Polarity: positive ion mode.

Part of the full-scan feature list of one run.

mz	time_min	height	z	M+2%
185.004	1.45	2.9e1	-	-
256.137	1.45	1.0e1	-	-
322.081	1.46	8.1e0	-	-
113.024	1.48	3.7e1	-	-
206.018	1.48	6.1e0	-	-
222.061	1.49	3.4e1	-	-
365.982	1.49	8.1e0	-	-
449.974	1.50	4.3e1	-	-
462.979	1.50	4.1e1	-	-
143.034	1.50	3.6e1	-	-
148.062	1.50	3.0e1	-	-
187.032	1.50	1.1e1	-	-
227.016	1.51	4.2e1	-	-
123.008	1.51	1.0e1	-	-
215.022	1.51	1.9e1	-	-
440.005	1.51	1.8e1	-	-
113.968	1.52	1.5e1	-	-
115.046	1.52	9.1e0	-	-
147.033	1.53	3.0e1	-	-
409.025	1.53	2.6e1	-	-
193.033	1.53	7.1e0	-	-
427.018	1.53	7.1e0	-	-
322.081	1.54	8.1e0	-	-
230.992	1.55	3.1e1	-	-
440.987	1.55	2.2e1	-	-
263.959	1.55	2.2e1	-	-
427.018	1.56	7.1e0	-	-
158.960	1.57	3.7e1	-	-
143.958	1.57	1.4e1	-	-
114.971	1.58	6.3e0	-	-
246.151	1.58	6.1e0	-	-
118.943	1.58	6.1e0	-	-
145.929	1.59	6.1e0	-	-
140.962	1.60	6.1e0	-	-
121.071	1.60	6.1e0	-	-
150.066	1.61	6.1e0	-	-
141.959	1.62	4.5e1	-	-
125.029	1.63	4.7e0	-	-
145.934	1.64	1.5e1	-	-
187.949	1.64	6.1e0	-	-
824.053	1.64	4.1e0	-	-
275.997	1.65	2.1e1	-	-
348.074	1.66	2.7e1	-	-
228.968	1.67	3.1e1	-	-
143.955	1.67	1.9e1	-	-
114.975	1.67	1.3e1	-	-
120.066	1.67	5.3e0	-	-
348.067	1.67	2.6e1	-	-
227.995	1.67	5.1e0	-	-
115.038	1.69	6.7e0	-	-
116.074	1.69	5.1e0	-	-
187.115	1.70	8.1e0	-	-
185.950	1.70	7.1e0	-	-
158.963	1.71	4.6e1	-	-
107.954	1.72	5.1e0	-	-
163.101	1.73	8.1e0	-	-
305.961	1.73	8.1e0	-	-
152.074	1.73	9.1e0	-	-
170.084	1.74	2.7e1	-	-
145.938	1.75	9.1e0	-	-
115.966	1.75	5.1e0	-	-
201.955	1.76	4.5e0	-	-
121.065	1.77	3.2e1	-	-
148.059	1.77	2.0e1	-	-
101.032	1.77	6.1e0	-	-
385.090	1.78	3.6e1	-	-
228.016	1.78	9.1e0	-	-
391.018	1.78	8.1e0	-	-
142.965	1.78	5.7e0	-	-
538.125	1.79	3.9e1	-	-
290.563	1.79	1.9e1	-	-
230.161	1.79	1.1e1	-	-
131.059	1.79	8.9e0	-	-
169.015	1.79	6.1e0	-	-
190.071	1.80	2.8e1	-	-
128.948	1.80	1.9e1	-	-
172.064	1.80	1.8e1	-	-
159.974	1.80	5.1e0	-	-
114.050	1.82	7.1e0	-	-
217.115	1.83	1.1e1	-	-
114.073	1.83	1.0e1	-	-
334.152	1.83	8.3e0	-	-
159.966	1.84	6.1e0	-	-
159.027	1.85	1.6e1	-	-
205.039	1.86	4.0e1	-	-
275.017	1.86	3.5e1	-	-
486.118	1.86	1.2e1	-	-
166.062	1.87	4.7e1	-	-
119.049	1.87	3.7e1	-	-
259.072	1.87	1.1e1	-	-
466.118	1.87	5.1e0	-	-
298.570	1.88	3.5e1	-	-
152.058	1.89	4.8e1	-	-
289.973	1.89	3.8e1	-	-
184.087	1.89	1.7e1	-	-
290.142	1.89	1.4e1	-	-
115.965	1.89	7.1e0	-	-
171.987	1.89	6.1e0	-	-
260.168	1.89	3.1e1	-	-
219.049	1.90	2.3e1	-	-
